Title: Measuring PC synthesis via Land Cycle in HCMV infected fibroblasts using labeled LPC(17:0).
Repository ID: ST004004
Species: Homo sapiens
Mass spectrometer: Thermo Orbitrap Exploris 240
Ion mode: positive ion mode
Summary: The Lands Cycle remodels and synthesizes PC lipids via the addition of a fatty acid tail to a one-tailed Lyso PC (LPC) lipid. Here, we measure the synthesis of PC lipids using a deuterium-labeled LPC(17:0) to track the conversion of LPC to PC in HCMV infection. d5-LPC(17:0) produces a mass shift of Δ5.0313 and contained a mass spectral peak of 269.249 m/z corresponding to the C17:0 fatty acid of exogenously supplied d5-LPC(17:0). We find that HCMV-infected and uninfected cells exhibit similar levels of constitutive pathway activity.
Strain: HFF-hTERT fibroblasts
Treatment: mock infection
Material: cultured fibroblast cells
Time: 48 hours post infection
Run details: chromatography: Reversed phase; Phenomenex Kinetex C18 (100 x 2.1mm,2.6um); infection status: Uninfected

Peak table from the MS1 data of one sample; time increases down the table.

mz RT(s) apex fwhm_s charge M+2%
695.5737 714 1.3e6 5 1 -
848.7702 715 7.1e6 8 1 20
932.8638 715 5.1e6 6 1 21
918.8482 715 1.1e6 7 1 -
853.7255 716 1.9e6 8 1 18
716.6340 718 1.7e6 5 1 16
800.7280 718 1.3e6 5 1 22
721.5894 718 8.8e5 5 1 17
666.6184 720 3.5e6 4 1 11
750.7123 720 3.5e6 5 1 15
671.5739 720 2.8e6 5 1 12
874.7858 722 8.2e6 7 1 21
958.8794 722 7.3e6 6 1 23
879.7411 722 2.0e6 8 1 19
944.8638 722 1.9e6 5 1 -
920.8638 722 1.1e6 5 1 19
836.7702 722 9.9e5 6 1 21
916.8326 722 8.6e5 6 1 -
984.8949 727 4.0e6 8 1 25
862.7859 727 9.6e5 6 1 22
659.5737 727 8.9e5 4 1 15
970.8793 727 8.7e5 8 1 -
946.8788 727 8.5e5 7 1 23
900.8013 728 5.9e6 7 1 21
905.7566 728 1.6e6 8 1 21
824.7702 731 2.5e6 5 1 17
908.8639 731 2.0e6 4 1 22
776.7280 735 9.7e5 5 1 18
692.6340 735 8.3e5 10 1 15
850.7858 736 8.6e6 6 1 19
934.8795 736 6.0e6 6 1 21
855.7411 736 1.7e6 6 1 19
920.8638 736 1.4e6 6 1 22
647.5736 737 3.8e6 4 1 11
726.7123 737 1.7e6 5 1 17
642.6181 737 9.9e5 4 1 13
1272.1583 737 1.2e6 4 1 41
876.8014 741 1.7e7 5 1 20
960.8950 741 8.3e6 6 1 23
881.7566 741 2.3e6 6 1 22
946.8793 741 2.1e6 5 1 -
918.8482 741 9.5e5 6 1 -
369.3516 742 1.7e7 4 1 5
668.6339 742 1.6e7 4 1 13
752.7278 742 9.1e6 5 1 17
673.5892 742 8.3e6 6 1 13
1319.2341 742 4.7e6 3 1 53
738.7122 742 1.7e6 4 1 20
710.6809 742 1.2e6 4 1 -
1324.1894 742 3.1e6 4 1 46
902.8169 747 9.3e6 6 1 21
986.9106 747 7.0e6 6 1 24
907.7722 747 2.2e6 6 1 21
972.8949 747 1.7e6 5 1 29
944.8637 747 8.7e5 6 1 -
864.8015 749 8.0e5 8 1 -
694.6498 749 1.4e6 4 1 13
778.7436 749 1.4e6 4 1 16
699.6051 750 1.1e6 6 1 15
852.8016 756 1.8e6 5 1 17
936.8952 756 1.6e6 4 1 23
878.8171 761 4.3e6 6 1 19
962.9108 761 3.6e6 6 1 24
883.7724 761 1.2e6 6 1 23
904.8327 766 3.8e6 6 1 21
988.9263 766 2.8e6 6 1 24
675.6051 766 1.7e6 4 1 12
909.7878 766 9.1e5 6 1 23
369.3516 767 1.4e6 8 1 4
754.7436 767 1.0e6 4 1 18
701.6207 771 1.4e6 4 1 13
780.7594 771 1.2e6 5 1 18
696.6655 771 1.1e6 5 1 14
880.8328 782 8.3e5 6 1 18
906.8484 785 8.0e5 6 1 24
836.8219 824 1.3e6 4 1 20
757.6834 824 1.1e6 4 1 17
752.7281 824 1.1e6 4 1 19
864.8532 850 9.2e5 4 1 23
780.7594 850 9.0e5 4 1 17
441.2248 1045 1.2e6 484 1 -
376.2120 1061 9.1e5 688 - -
391.2845 1088 2.5e6 861 - -
493.4082 1088 9.8e5 439 - -
436.2694 1088 8.0e5 646 - -
394.2225 1089 1.2e6 630 - -
492.4047 1117 3.1e6 465 - -
478.3891 1117 8.8e5 341 - -
256.2635 1131 3.0e6 861 - -
284.2948 1131 2.2e6 867 - -
358.2014 1131 1.0e6 650 - -
399.1779 1134 2.3e6 459 - -
256.2634 1623 8.1e6 21 1 2
285.2981 1634 1.4e6 15 1 -
284.2947 1636 7.1e6 15 - -
413.2663 1650 3.6e6 13 1 -
391.2844 1651 9.2e6 13 1 4
478.3890 1651 1.3e6 11 1 6
492.4046 1652 6.2e6 13 1 6
338.3418 1656 3.7e6 10 1 3
